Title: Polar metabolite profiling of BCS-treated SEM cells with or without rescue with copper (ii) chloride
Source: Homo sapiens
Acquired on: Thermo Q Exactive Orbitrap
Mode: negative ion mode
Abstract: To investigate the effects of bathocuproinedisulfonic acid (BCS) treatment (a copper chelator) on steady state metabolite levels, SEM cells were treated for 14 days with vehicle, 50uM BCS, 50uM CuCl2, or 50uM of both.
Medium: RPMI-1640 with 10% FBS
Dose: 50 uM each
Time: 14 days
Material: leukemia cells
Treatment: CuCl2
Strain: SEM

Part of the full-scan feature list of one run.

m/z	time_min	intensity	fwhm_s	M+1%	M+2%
215.020	7.27	6.0e5	13	-	-
143.035	7.27	3.2e5	12	-	-
812.923	7.27	3.0e5	27	-	-
296.978	7.27	2.4e5	10	-	-
157.051	7.27	2.3e5	19	-	-
252.486	7.27	2.2e5	6	-	-
260.049	7.27	2.2e5	16	-	-
280.983	7.27	1.8e5	17	-	-
575.063	7.27	1.5e5	4	-	-
345.047	7.27	1.5e5	15	-	-
303.975	7.27	1.2e5	16	-	-
228.205	7.27	1.1e5	6	-	-
120.070	7.30	1.9e6	13	-	-
790.943	7.30	1.4e6	28	36	-
298.003	7.30	8.2e5	12	11	-
229.987	7.30	4.9e5	35	-	-
394.992	7.30	4.7e5	27	-	-
391.089	7.30	4.6e5	15	-	-
139.999	7.30	4.5e5	9	-	-
283.046	7.30	3.0e5	12	-	-
220.147	7.30	1.6e5	18	-	-
183.103	7.30	1.6e5	46	-	-
198.954	7.30	1.4e5	6	-	-
197.009	7.30	1.4e5	6	-	-
250.145	7.30	1.4e5	6	-	-
408.981	7.30	1.3e5	12	-	-
455.968	7.30	1.3e5	9	-	-
237.004	7.30	1.3e5	6	-	-
207.023	7.30	1.2e5	9	-	-
507.033	7.30	1.1e5	12	-	-
303.036	7.32	1.3e6	28	14	22
458.903	7.32	4.1e5	29	-	-
487.003	7.32	1.1e5	6	-	-
245.039	7.32	1.3e6	12	14	6
625.952	7.32	6.0e5	37	30	17
183.000	7.32	4.3e5	21	-	-
195.030	7.32	3.7e5	16	-	-
295.046	7.32	3.3e5	9	-	-
81.046	7.32	2.4e5	48	-	-
286.920	7.32	2.2e5	21	-	-
